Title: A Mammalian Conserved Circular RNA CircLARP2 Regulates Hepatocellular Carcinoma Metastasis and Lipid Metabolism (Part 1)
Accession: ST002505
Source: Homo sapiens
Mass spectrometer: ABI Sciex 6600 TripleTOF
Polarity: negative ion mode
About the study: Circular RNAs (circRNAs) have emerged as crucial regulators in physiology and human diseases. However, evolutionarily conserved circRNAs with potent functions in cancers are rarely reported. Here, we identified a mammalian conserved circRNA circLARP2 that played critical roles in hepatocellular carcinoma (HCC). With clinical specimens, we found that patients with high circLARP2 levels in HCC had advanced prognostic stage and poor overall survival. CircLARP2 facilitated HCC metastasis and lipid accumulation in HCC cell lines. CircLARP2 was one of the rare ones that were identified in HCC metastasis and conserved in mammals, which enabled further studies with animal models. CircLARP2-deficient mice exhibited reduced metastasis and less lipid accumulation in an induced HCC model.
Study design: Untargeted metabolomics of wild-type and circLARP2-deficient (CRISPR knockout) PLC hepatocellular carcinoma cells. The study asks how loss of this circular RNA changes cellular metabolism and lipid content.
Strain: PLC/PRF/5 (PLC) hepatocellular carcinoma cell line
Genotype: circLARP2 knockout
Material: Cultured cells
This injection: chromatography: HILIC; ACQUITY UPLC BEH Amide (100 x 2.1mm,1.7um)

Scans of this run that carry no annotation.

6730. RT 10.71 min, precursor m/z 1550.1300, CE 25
m/z	78.1380	78.9585	95.1763	152.9962	160.9900	281.2500	282.2568	283.2705	284.2688	301.8626	327.2336	329.2519	419.2569	480.3100	696.8912	701.5175	702.5198	762.0897	789.5515	790.5386
Abundance	12	16	9	13	10	22	12	75	14	11	100	16	15	18	11	17	19	11	13	95

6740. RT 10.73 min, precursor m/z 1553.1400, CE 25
m/z	78.9583	196.0387	255.2336	256.2390	261.2605	269.2505	281.2495	282.2540	283.2670	303.2337	304.2390	305.2498	306.2524	331.2649	702.5345	732.5616	733.5589	744.5613	745.5697	766.5439	767.5463	811.4240
Abundance	5	5	19	7	5	14	53	12	7	18	5	100	27	5	5	7	5	8	7	28	27	5

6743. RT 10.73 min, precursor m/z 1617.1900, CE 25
m/z	255.2339	281.2496	282.2532	307.2649	506.3270	770.5738	771.5774
Abundance	3	100	24	4	4	37	36

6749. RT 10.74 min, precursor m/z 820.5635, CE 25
m/z	168.0430	173.1761	174.9259	224.0707	255.2341	269.2493	270.2530	271.2564	281.2494	282.2530	283.2652	285.2612	303.2337	307.2669	309.2813	329.2497	357.2788	397.2879	508.3429	648.4462	760.5782	770.5714
Abundance	8	4	4	5	5	20	20	8	100	18	30	4	33	6	15	53	4	4	5	4	22	18

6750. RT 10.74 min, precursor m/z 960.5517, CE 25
m/z	146.9608	174.9559	213.4799	213.7487	390.5208
Abundance	28	100	5	11	5

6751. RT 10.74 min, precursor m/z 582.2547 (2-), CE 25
m/z	95.6644	102.8222	237.2239	263.2404	272.3945	280.2650	287.7578	313.4228	486.1223	506.4958	512.7980	536.5073	669.1515	704.0877	1136.5138
Abundance	3	3	3	5	3	10	3	4	3	4	4	100	4	3	4

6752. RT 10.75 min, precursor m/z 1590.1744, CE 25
m/z	253.2183	255.2336	281.2497	282.2535	283.2643	307.2666	480.3114	506.3272	744.5580	770.5740	771.5828
Abundance	7	23	100	2	3	3	3	3	38	39	3

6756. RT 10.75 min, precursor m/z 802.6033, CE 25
m/z	78.9580	152.9959	168.0420	224.0709	229.1974	253.2183	255.2340	267.2339	279.2338	281.2496	283.2412	327.2342	355.2675	356.2699	357.2733	417.2407	419.2600	474.3362	478.3331	492.3477	701.5147	742.5795
Abundance	5	4	4	3	6	14	3	100	14	50	31	73	3	5	2	2	3	11	3	31	5	63

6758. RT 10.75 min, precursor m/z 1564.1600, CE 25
m/z	78.9578	94.5247	98.2568	100.7086	106.7127	171.0364	230.5861	253.2178	255.2339	267.2344	281.2499	282.2520	283.2647	688.5154	716.5596	717.5648	718.5560	744.5577	770.5754
Abundance	5	4	4	4	4	4	5	14	39	9	100	11	9	4	8	6	5	68	6

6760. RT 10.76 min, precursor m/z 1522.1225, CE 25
m/z	85.6366	122.1528	153.3495	236.8720	256.2425	291.2346	301.2180	303.2339	307.7330	329.2506	355.2657	436.2892	450.3032	736.5292	774.5425	1395.6322	1465.2937
Abundance	8	9	8	9	7	15	10	100	9	33	33	8	20	52	20	8	9

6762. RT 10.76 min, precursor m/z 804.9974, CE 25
m/z	168.0423	224.0693	253.2177	255.2339	256.2385	281.2495	282.2523	283.2650	480.3113	744.5586	745.5616
Abundance	3	2	16	55	5	100	10	5	4	29	15

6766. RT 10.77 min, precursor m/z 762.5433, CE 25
m/z	241.2178	253.2182	255.2339	283.2440	285.2596	327.2341	329.2499	343.2654	432.2906	450.3015	452.3170	702.5466	762.5480
Abundance	5	14	25	3	8	7	100	5	5	15	2	18	24
